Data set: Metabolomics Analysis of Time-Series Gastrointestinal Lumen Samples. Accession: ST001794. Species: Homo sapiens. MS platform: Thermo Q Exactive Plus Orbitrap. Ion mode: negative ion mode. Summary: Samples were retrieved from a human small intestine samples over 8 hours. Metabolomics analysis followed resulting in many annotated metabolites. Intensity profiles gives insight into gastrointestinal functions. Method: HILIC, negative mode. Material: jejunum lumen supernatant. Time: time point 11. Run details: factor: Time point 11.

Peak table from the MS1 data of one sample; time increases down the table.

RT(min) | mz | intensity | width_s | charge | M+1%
8.71 | 402.163 | 2.7e5 | 2 | 1 | 18
8.71 | 264.108 | 2.1e5 | 5 | - | -
8.71 | 285.989 | 1.7e5 | 6 | - | -
8.71 | 331.994 | 1.7e5 | 5 | - | -
8.71 | 360.140 | 1.5e5 | 3 | - | -
8.71 | 388.182 | 1.4e5 | 3 | - | -
8.71 | 125.034 | 1.3e5 | 4 | - | -
8.71 | 325.124 | 1.1e5 | 6 | - | -
8.71 | 110.984 | 1.1e5 | 14 | - | -
8.72 | 291.130 | 5.3e5 | 3 | - | -
8.72 | 193.034 | 4.4e5 | 12 | - | -
8.72 | 237.061 | 3.6e5 | 3 | 1 | 6
8.72 | 543.277 | 3.1e5 | 3 | - | -
8.72 | 109.039 | 2.8e5 | 3 | - | -
8.72 | 361.172 | 1.5e5 | 2 | - | -
8.72 | 84.044 | 1.1e5 | 2 | - | -
8.72 | 374.156 | 9.0e4 | 3 | - | -
8.72 | 89.023 | 4.5e5 | 2 | - | -
8.72 | 236.077 | 3.7e5 | 7 | - | -
8.72 | 149.085 | 3.3e5 | 3 | - | -
8.72 | 213.048 | 2.9e5 | 6 | - | -
8.72 | 101.070 | 1.7e5 | 3 | - | -
8.72 | 171.076 | 1.5e5 | 6 | - | -
8.73 | 318.130 | 1.7e5 | 3 | - | -
8.74 | 492.208 | 3.9e5 | 4 | 1 | 22
8.74 | 146.044 | 2.0e5 | 3 | - | -
8.74 | 453.100 | 1.7e5 | 5 | - | -
8.74 | 272.124 | 1.4e5 | 3 | - | -
8.74 | 572.267 | 9.2e4 | 3 | - | -
8.74 | 121.794 | 8.9e4 | 3 | - | -
8.74 | 113.023 | 4.3e5 | 5 | - | -
8.74 | 145.091 | 1.9e5 | 3 | - | -
8.74 | 570.214 | 1.8e5 | 7 | - | -
8.74 | 369.102 | 1.6e5 | 5 | - | -
8.74 | 460.203 | 1.2e5 | 3 | - | -
8.75 | 357.177 | 5.0e5 | 4 | 1 | 17
8.75 | 260.124 | 2.8e5 | 3 | - | -
8.76 | 636.224 | 1.2e5 | 3 | - | -
8.76 | 395.156 | 1.1e5 | 3 | - | -
8.77 | 294.109 | 4.7e5 | 3 | 1 | 13
8.77 | 437.166 | 3.1e5 | 3 | 1 | 22
8.77 | 359.156 | 1.8e5 | 3 | 1 | 20
8.77 | 444.209 | 1.7e5 | 4 | - | -
8.77 | 344.145 | 9.5e4 | 5 | - | -
8.78 | 228.098 | 4.9e5 | 6 | 1 | 11
8.78 | 74.023 | 4.5e5 | 2 | - | -
8.78 | 243.098 | 1.7e5 | 6 | 1 | 15
8.78 | 133.013 | 9.8e4 | 14 | - | -
8.79 | 237.061 | 5.0e5 | 3 | 1 | 11
8.79 | 330.130 | 3.4e5 | 6 | 1 | 15
8.79 | 302.135 | 3.0e5 | 5 | 1 | 12
8.79 | 272.086 | 1.5e5 | 4 | - | -
8.79 | 377.107 | 1.2e5 | 3 | - | -
8.79 | 365.155 | 9.8e4 | 6 | - | -
8.79 | 579.176 | 9.3e4 | 4 | - | -
8.79 | 247.981 | 9.2e4 | 4 | - | -
8.79 | 106.046 | 9.1e4 | 3 | - | -
8.79 | 72.008 | 8.9e4 | 3 | - | -
8.80 | 253.130 | 6.0e5 | 4 | 1 | 12
8.80 | 449.169 | 3.8e5 | 5 | 1 | 16
8.80 | 244.962 | 3.6e5 | 3 | - | -
8.80 | 231.059 | 1.9e5 | 3 | - | -
8.80 | 116.927 | 1.9e5 | 37 | - | -
8.80 | 284.098 | 1.2e5 | 4 | - | -
8.80 | 75.029 | 1.1e5 | 3 | - | -
8.80 | 423.151 | 9.8e4 | 3 | - | -
8.81 | 74.023 | 5.3e5 | 2 | - | -
8.81 | 172.021 | 1.5e5 | 4 | - | -
8.81 | 234.078 | 8.9e4 | 3 | - | -
8.81 | 254.981 | 4.1e5 | 2 | - | -
8.81 | 531.203 | 3.8e5 | 3 | 1 | 23
8.81 | 105.018 | 1.9e5 | 13 | - | -
8.81 | 295.093 | 9.8e4 | 3 | - | -
8.82 | 290.135 | 4.9e5 | 3 | 1 | 10
8.82 | 267.145 | 4.3e5 | 3 | 1 | 13
8.82 | 332.145 | 3.2e5 | 3 | 1 | 16
8.82 | 101.023 | 2.4e5 | 14 | - | -
8.82 | 196.975 | 2.4e5 | 6 | - | -
8.82 | 346.161 | 1.9e5 | 3 | 1 | 17
8.82 | 390.869 | 1.1e5 | 45 | - | -
8.82 | 215.032 | 9.7e4 | 5 | - | -
8.83 | 288.119 | 4.8e5 | 4 | 1 | 12
8.83 | 131.045 | 4.7e5 | 1 | - | -
8.84 | 113.034 | 1.2e5 | 1 | - | -
8.84 | 387.187 | 3.8e5 | 4 | 1 | 13
8.84 | 134.063 | 1.8e5 | 1 | - | -
8.86 | 476.180 | 2.0e5 | 3 | 1 | 20
8.86 | 460.204 | 1.9e5 | 3 | 1 | 22
8.87 | 337.077 | 7.5e5 | 3 | 1 | 13
8.87 | 89.023 | 6.4e5 | 8 | - | -
8.87 | 101.023 | 5.2e5 | 2 | - | -
8.87 | 113.034 | 4.6e5 | 3 | - | -
8.87 | 134.063 | 4.0e5 | 4 | 1 | 6
8.87 | 683.224 | 3.6e5 | 4 | 1 | 30
8.87 | 114.018 | 1.8e5 | 4 | - | -
8.87 | 679.193 | 1.5e5 | 3 | 1 | 30
8.87 | 119.033 | 1.3e5 | 13 | - | -
8.87 | 97.028 | 1.2e5 | 4 | - | -
8.87 | 492.229 | 9.8e4 | 3 | 1 | 24
8.87 | 273.120 | 8.5e4 | 4 | - | -
8.87 | 175.023 | 4.2e5 | 27 | - | -
8.87 | 695.203 | 3.4e5 | 7 | 1 | 36
8.88 | 105.073 | 2.6e5 | 3 | - | -
8.88 | 258.181 | 2.5e5 | 4 | 1 | 14
8.88 | 150.066 | 3.3e5 | 3 | - | -
8.88 | 71.012 | 1.6e5 | 1 | - | -
8.88 | 107.086 | 1.1e5 | 3 | - | -
8.89 | 89.023 | 5.9e5 | 5 | - | -
8.89 | 128.034 | 5.5e5 | 4 | 1 | 2
8.89 | 102.054 | 4.2e5 | 3 | - | -
8.89 | 558.214 | 4.0e5 | 3 | 1 | 23
8.89 | 148.057 | 2.6e5 | 3 | - | -
8.89 | 130.046 | 1.0e5 | 4 | - | -
8.89 | 251.076 | 9.8e4 | 5 | - | -
8.90 | 113.034 | 2.9e5 | 3 | - | -
8.90 | 131.033 | 1.5e5 | 28 | - | -
8.90 | 85.028 | 1.4e5 | 5 | - | -
8.90 | 286.973 | 1.2e5 | 4 | - | -
8.90 | 510.142 | 1.2e5 | 4 | 1 | 22
8.91 | 364.135 | 9.0e4 | 2 | - | -
8.92 | 559.197 | 3.5e5 | 2 | 1 | 24
8.92 | 132.866 | 1.9e5 | 29 | - | -
8.92 | 332.145 | 8.6e4 | 4 | - | -
8.94 | 561.213 | 3.1e5 | 4 | 1 | 23
8.94 | 547.236 | 2.3e5 | 3 | 1 | 27
8.94 | 475.215 | 1.2e5 | 3 | 1 | 23
8.95 | 227.114 | 2.2e5 | 4 | 1 | 13
8.95 | 258.109 | 1.1e5 | 3 | - | -
8.95 | 517.187 | 6.9e5 | 4 | 1 | 20
8.95 | 174.087 | 4.9e5 | 3 | 1 | 6
8.95 | 267.145 | 4.8e5 | 3 | 1 | 11
8.95 | 215.032 | 1.6e5 | 3 | - | -
8.96 | 131.081 | 2.8e5 | 4 | - | -
8.96 | 516.203 | 2.1e5 | 4 | 1 | 19
8.97 | 553.225 | 4.4e5 | 3 | 1 | 30
8.97 | 112.984 | 3.9e5 | 4 | - | -
8.97 | 290.135 | 8.7e4 | 3 | - | -
8.97 | 214.047 | 3.7e5 | 3 | 1 | 4
8.97 | 556.163 | 2.9e5 | 3 | 1 | 19
8.97 | 100.932 | 2.8e5 | 5 | - | -
8.97 | 487.101 | 1.0e5 | 3 | - | -
8.98 | 143.033 | 3.1e5 | 4 | 1 | 7
8.98 | 73.028 | 2.5e5 | 4 | - | -
8.98 | 119.033 | 2.1e5 | 4 | - | -
8.98 | 83.012 | 1.1e5 | 4 | - | -
8.98 | 461.150 | 9.9e4 | 4 | 1 | 10
8.99 | 202.082 | 7.4e5 | 3 | 1 | 7
8.99 | 89.023 | 6.6e5 | 5 | 1 | 5
8.99 | 544.198 | 4.3e5 | 3 | 1 | 21
8.99 | 281.087 | 3.9e5 | 4 | 1 | 10
8.99 | 133.049 | 2.2e5 | 2 | - | -
8.99 | 97.028 | 2.2e5 | 3 | - | -
8.99 | 87.007 | 1.3e5 | 51 | - | -
9.00 | 307.066 | 1.4e5 | 3 | 1 | 15
9.00 | 133.013 | 1.1e5 | 20 | - | -
9.00 | 115.038 | 8.4e4 | 14 | - | -
9.00 | 100.932 | 2.9e5 | 5 | - | -
9.00 | 96.778 | 1.6e5 | 8 | - | -
9.00 | 475.165 | 8.8e4 | 8 | - | -
9.01 | 455.101 | 3.3e5 | 10 | - | -
9.01 | 246.109 | 1.2e5 | 3 | 1 | 8
9.02 | 404.103 | 2.8e5 | 9 | - | -
9.02 | 447.134 | 2.0e5 | 8 | 1 | 18
9.02 | 553.273 | 1.3e5 | 3 | 1 | 30
9.02 | 491.161 | 3.7e5 | 9 | - | -
9.02 | 112.984 | 3.4e5 | 4 | - | -
9.02 | 533.171 | 1.2e5 | 10 | 1 | 24
9.02 | 295.066 | 9.7e4 | 15 | 1 | 12
9.02 | 343.161 | 9.1e4 | 8 | - | -
9.03 | 101.023 | 5.6e5 | 3 | - | -
9.03 | 133.049 | 2.1e5 | 6 | - | -
9.03 | 299.135 | 1.0e5 | 2 | - | -
9.03 | 113.023 | 1.9e5 | 1 | - | -
9.03 | 251.076 | 1.3e5 | 3 | - | -
9.03 | 75.007 | 1.3e5 | 6 | - | -
9.04 | 508.203 | 2.0e5 | 3 | 1 | 25
9.05 | 269.087 | 1.4e5 | 3 | - | -
9.06 | 105.018 | 2.0e5 | 2 | - | -
9.06 | 345.140 | 1.7e5 | 4 | 1 | 18
9.06 | 371.118 | 1.6e5 | 4 | - | -
9.06 | 71.012 | 1.4e5 | 3 | - | -
9.06 | 75.007 | 1.4e5 | 3 | - | -
9.06 | 367.134 | 1.1e5 | 3 | - | -
9.06 | 289.053 | 1.0e5 | 6 | - | -
9.06 | 325.113 | 1.0e5 | 3 | - | -
9.07 | 323.097 | 6.3e5 | 5 | 1 | 14
9.07 | 89.023 | 5.8e5 | 7 | - | -
9.07 | 113.023 | 2.1e5 | 4 | - | -
9.07 | 529.225 | 1.5e5 | 3 | 1 | 29
9.07 | 131.033 | 1.3e5 | 12 | - | -
9.07 | 101.023 | 4.9e5 | 3 | - | -
9.07 | 545.182 | 1.1e5 | 3 | - | -
9.08 | 105.018 | 2.6e5 | 2 | - | -
9.08 | 453.209 | 1.4e5 | 3 | 1 | 20
9.10 | 131.045 | 2.7e5 | 2 | - | -
9.10 | 65.013 | 1.1e5 | 61 | - | -
9.10 | 496.203 | 9.1e4 | 3 | 1 | 19
9.10 | 332.145 | 2.0e5 | 4 | 1 | 15
9.11 | 343.124 | 1.5e5 | 9 | 1 | 14
9.11 | 273.120 | 2.8e5 | 3 | 1 | 11
9.12 | 112.984 | 3.9e5 | 9 | - | -
9.12 | 105.018 | 2.1e5 | 3 | - | -
9.12 | 379.100 | 1.5e5 | 4 | 1 | 13
9.12 | 318.130 | 1.3e5 | 4 | 1 | 15
9.12 | 75.007 | 1.2e5 | 3 | - | -
9.12 | 131.045 | 5.8e5 | 3 | 1 | 4
9.12 | 356.156 | 3.2e5 | 3 | 1 | 17
9.12 | 274.104 | 1.4e5 | 5 | 1 | 11
9.12 | 259.104 | 1.1e5 | 3 | 1 | 9
9.13 | 311.037 | 2.8e5 | 3 | 1 | 9
9.13 | 320.145 | 2.3e5 | 3 | 1 | 14
9.13 | 317.054 | 1.1e5 | 3 | - | -
9.13 | 295.102 | 1.0e5 | 32 | - | -
9.14 | 247.093 | 5.6e5 | 3 | 1 | 10
9.14 | 473.199 | 2.8e5 | 3 | 1 | 20
9.15 | 232.093 | 2.3e5 | 3 | 1 | 9
9.16 | 216.098 | 5.9e5 | 3 | 1 | 9
9.16 | 259.012 | 1.8e5 | 2 | - | -
9.17 | 246.109 | 5.6e5 | 3 | 1 | 9
9.17 | 276.119 | 2.2e5 | 4 | 1 | 11
9.17 | 335.059 | 9.1e4 | 3 | - | -
9.18 | 75.007 | 1.3e5 | 3 | - | -
9.18 | 558.214 | 1.1e5 | 3 | 1 | 26
9.19 | 221.065 | 6.3e5 | 4 | 1 | 9
9.19 | 89.023 | 5.8e5 | 4 | - | -
9.19 | 101.023 | 4.7e5 | 2 | - | -
9.19 | 482.235 | 3.3e5 | 3 | 1 | 17
9.19 | 119.033 | 1.7e5 | 3 | - | -
9.19 | 447.134 | 1.5e5 | 3 | 1 | 17
9.19 | 683.224 | 1.3e5 | 3 | 1 | 26
9.19 | 258.181 | 1.2e5 | 3 | 1 | 15
9.19 | 343.112 | 1.1e5 | 3 | 1 | 9
9.19 | 695.202 | 1.0e5 | 4 | 1 | 32
9.19 | 380.058 | 9.8e4 | 5 | - | -
9.19 | 588.224 | 8.7e4 | 3 | 1 | 23
9.20 | 404.103 | 2.3e5 | 4 | 1 | 15
9.20 | 491.160 | 2.0e5 | 4 | - | -
9.20 | 132.866 | 1.7e5 | 8 | - | -
9.20 | 409.095 | 1.6e5 | 5 | 1 | 16
9.20 | 71.012 | 1.2e5 | 3 | - | -
9.21 | 331.125 | 2.0e5 | 3 | 1 | 14
9.21 | 135.028 | 1.8e5 | 5 | - | -
9.22 | 288.119 | 1.2e5 | 4 | 1 | 10
9.22 | 304.114 | 9.1e4 | 7 | - | -
9.23 | 544.198 | 3.7e5 | 3 | 1 | 20
9.23 | 233.077 | 7.2e5 | 3 | 1 | 8
9.23 | 229.082 | 9.3e4 | 4 | - | -
9.24 | 359.118 | 2.2e5 | 25 | - | -
9.24 | 329.146 | 1.3e5 | 6 | 1 | 20
9.24 | 222.043 | 1.0e5 | 3 | - | -
9.24 | 446.188 | 9.1e4 | 3 | 1 | 19
9.25 | 149.044 | 7.2e5 | 5 | - | -
9.25 | 547.198 | 3.2e5 | 5 | 1 | 23
9.26 | 185.055 | 3.5e5 | 4 | 1 | 10
9.26 | 112.984 | 3.5e5 | 8 | - | -
9.26 | 370.172 | 5.6e5 | 5 | 1 | 17
9.26 | 89.023 | 5.1e5 | 3 | - | -
9.26 | 135.028 | 2.8e5 | 3 | - | -
9.26 | 401.129 | 2.6e5 | 3 | 1 | 15
9.26 | 299.135 | 2.0e5 | 3 | 1 | 13
9.26 | 273.978 | 1.1e5 | 26 | - | -
9.26 | 116.927 | 1.0e5 | 21 | - | -
9.26 | 355.123 | 8.7e4 | 2 | - | -
9.27 | 180.058 | 5.0e5 | 34 | - | -
9.27 | 297.082 | 1.2e5 | 7 | - | -
9.28 | 100.932 | 2.1e5 | 3 | - | -
9.28 | 345.140 | 2.1e5 | 3 | 1 | 14
9.28 | 131.033 | 1.5e5 | 3 | - | -
9.28 | 466.160 | 1.2e5 | 3 | 1 | 24
9.28 | 421.065 | 8.5e4 | 5 | - | -
9.29 | 246.109 | 2.2e5 | 3 | 1 | 10
9.29 | 205.034 | 1.3e5 | 46 | - | -
9.29 | 503.173 | 5.5e5 | 2 | 1 | 24
9.29 | 535.150 | 2.7e5 | 3 | 1 | 24
9.29 | 303.130 | 2.7e5 | 2 | 1 | 11
9.29 | 574.209 | 2.0e5 | 3 | 1 | 22
9.29 | 545.182 | 1.4e5 | 4 | - | -
9.29 | 330.130 | 9.9e4 | 4 | - | -
9.30 | 89.023 | 5.6e5 | 6 | - | -
9.30 | 101.023 | 4.5e5 | 8 | 1 | 4
9.30 | 131.045 | 2.3e5 | 3 | - | -
9.30 | 113.023 | 2.3e5 | 3 | 1 | 5
9.30 | 533.171 | 2.0e5 | 3 | 1 | 26
9.30 | 131.033 | 1.7e5 | 1 | - | -
9.30 | 119.033 | 1.5e5 | 8 | - | -
9.30 | 251.076 | 1.3e5 | 3 | - | -
9.30 | 96.778 | 1.2e5 | 3 | - | -
9.30 | 311.097 | 1.0e5 | 24 | 1 | 9
9.30 | 181.059 | 8.9e4 | 31 | - | -
9.31 | 132.866 | 1.6e5 | 5 | - | -
9.31 | 135.047 | 4.4e5 | 2 | - | -
9.31 | 665.225 | 1.4e5 | 3 | 1 | 30
9.31 | 244.166 | 1.2e5 | 3 | - | -
9.32 | 274.104 | 6.0e5 | 3 | 1 | 10
9.32 | 202.082 | 4.7e5 | 3 | - | -
9.32 | 75.007 | 1.4e5 | 6 | - | -
9.32 | 105.018 | 1.2e5 | 5 | - | -
9.32 | 653.213 | 1.0e5 | 3 | 1 | 34
9.32 | 566.156 | 8.9e4 | 3 | - | -
9.32 | 706.251 | 8.8e4 | 2 | - | -
9.33 | 683.224 | 4.9e5 | 3 | 1 | 23
9.33 | 61.019 | 4.7e5 | 3 | - | -
9.33 | 135.028 | 4.4e5 | 4 | - | -
9.33 | 236.022 | 3.1e5 | 4 | - | -
9.33 | 177.039 | 2.9e5 | 45 | 1 | 8
9.33 | 100.932 | 2.4e5 | 6 | - | -
9.33 | 697.203 | 2.3e5 | 3 | 1 | 24
9.33 | 695.225 | 1.6e5 | 3 | 1 | 32
9.33 | 61.020 | 1.5e5 | 2 | - | -
9.33 | 137.291 | 1.5e5 | 3 | - | -
9.33 | 61.130 | 9.8e4 | 2 | - | -
9.34 | 275.088 | 7.5e5 | 3 | 1 | 10
9.34 | 189.050 | 2.7e5 | 3 | 1 | 9
9.34 | 386.129 | 1.5e5 | 2 | - | -
9.35 | 533.150 | 2.3e5 | 23 | - | -
9.35 | 188.066 | 1.7e5 | 3 | - | -
9.35 | 639.219 | 1.6e5 | 3 | 1 | 33
9.35 | 617.153 | 9.8e4 | 4 | 1 | 23
9.36 | 203.018 | 5.0e5 | 4 | - | -
9.36 | 101.023 | 2.0e5 | 1 | - | -
9.36 | 363.151 | 1.4e5 | 3 | 1 | 16
9.38 | 149.044 | 5.6e5 | 4 | - | -
9.38 | 477.164 | 8.7e4 | 3 | 1 | 21
9.38 | 353.119 | 8.6e4 | 3 | - | -
9.38 | 446.188 | 4.2e5 | 3 | 1 | 20
9.38 | 503.209 | 1.7e5 | 2 | 1 | 23
9.38 | 251.114 | 1.4e5 | 6 | - | -
9.39 | 132.029 | 6.3e5 | 12 | 1 | 5
9.39 | 307.114 | 1.8e5 | 14 | 1 | 14
9.39 | 91.058 | 1.1e5 | 13 | - | -
9.40 | 89.023 | 3.9e5 | 12 | - | -
9.40 | 134.041 | 1.2e5 | 14 | - | -
9.40 | 267.011 | 1.0e5 | 3 | - | -
9.40 | 415.145 | 2.4e5 | 3 | 1 | 18
9.40 | 451.121 | 9.2e4 | 3 | - | -
9.41 | 306.130 | 1.4e5 | 3 | 1 | 12
9.42 | 78.957 | 8.8e4 | 2 | - | -
9.42 | 262.104 | 1.4e5 | 5 | 1 | 13
9.43 | 101.023 | 1.7e5 | 2 | - | -
9.43 | 639.218 | 1.2e5 | 3 | 1 | 22
9.44 | 303.130 | 2.6e5 | 6 | - | -
9.44 | 539.137 | 1.8e5 | 3 | 1 | 23
9.44 | 100.932 | 1.7e5 | 18 | - | -
9.44 | 61.019 | 1.5e5 | 3 | - | -
9.44 | 695.224 | 1.2e5 | 3 | 1 | 27
9.44 | 683.224 | 1.2e5 | 3 | 1 | 26
9.44 | 736.262 | 1.0e5 | 3 | - | -
9.44 | 304.114 | 1.5e5 | 4 | - | -
9.44 | 777.288 | 1.4e5 | 3 | 1 | 29
9.44 | 245.088 | 8.6e4 | 3 | - | -
9.45 | 261.072 | 1.7e5 | 3 | 1 | 10
9.46 | 317.109 | 9.0e4 | 7 | - | -
9.47 | 319.125 | 1.3e5 | 4 | - | -
9.48 | 191.018 | 5.1e5 | 21 | 1 | 8
9.48 | 112.984 | 3.2e5 | 2 | - | -
9.48 | 308.098 | 2.8e5 | 11 | 1 | 12
9.48 | 225.098 | 2.7e5 | 4 | 1 | 10
9.48 | 101.023 | 1.9e5 | 18 | - | -
9.48 | 451.063 | 1.9e5 | 5 | 1 | 19
9.48 | 439.084 | 1.6e5 | 3 | 1 | 15
9.48 | 219.061 | 6.6e5 | 3 | 1 | 6
9.48 | 78.957 | 6.6e5 | 8 | - | -
9.50 | 149.044 | 4.3e5 | 4 | - | -
9.50 | 259.104 | 4.0e5 | 5 | 1 | 9
9.50 | 289.032 | 1.9e5 | 6 | 1 | 10
9.50 | 194.945 | 9.7e4 | 4 | - | -
9.50 | 233.077 | 5.2e5 | 4 | 1 | 10
9.51 | 246.072 | 1.8e5 | 3 | 1 | 8
9.51 | 163.023 | 1.7e5 | 18 | - | -
9.51 | 353.107 | 1.4e5 | 9 | - | -
9.52 | 289.114 | 3.5e5 | 3 | 1 | 11
9.52 | 330.070 | 9.0e4 | 3 | - | -
9.52 | 316.114 | 9.0e4 | 4 | 1 | 9
9.52 | 131.033 | 8.7e4 | 13 | - | -
9.53 | 215.066 | 1.3e5 | 3 | 1 | 5
9.54 | 371.118 | 6.9e5 | 8 | 1 | 13
9.54 | 159.092 | 1.9e5 | 2 | - | -
9.54 | 327.092 | 1.1e5 | 8 | - | -
9.54 | 302.110 | 9.8e4 | 2 | - | -
9.55 | 420.173 | 1.2e5 | 3 | 1 | 22
9.56 | 601.137 | 3.9e5 | 5 | 1 | 21
9.56 | 331.983 | 2.2e5 | 10 | 1 | 17
9.56 | 290.098 | 1.4e5 | 6 | 1 | 13
9.57 | 545.150 | 2.4e5 | 10 | 1 | 28
9.57 | 722.246 | 1.2e5 | 2 | 1 | 28
9.57 | 639.219 | 1.2e5 | 3 | 1 | 28
9.57 | 617.153 | 8.4e4 | 3 | 1 | 27
9.57 | 539.137 | 6.5e5 | 2 | 1 | 20
9.57 | 683.224 | 2.4e5 | 2 | 1 | 25
9.57 | 61.019 | 1.9e5 | 2 | - | -
9.57 | 404.177 | 1.8e5 | 2 | 1 | 19
9.57 | 261.072 | 1.2e5 | 4 | - | -
9.58 | 411.198 | 1.0e5 | 3 | - | -
9.59 | 658.230 | 3.6e5 | 6 | 1 | 29
9.59 | 677.272 | 3.0e5 | 4 | 1 | 29
9.59 | 171.040 | 1.5e5 | 4 | - | -
9.60 | 347.215 | 2.9e5 | 3 | 1 | 14
9.60 | 133.049 | 2.8e5 | 3 | - | -
9.60 | 174.100 | 2.5e5 | 3 | - | -
9.60 | 156.076 | 2.0e5 | 3 | - | -
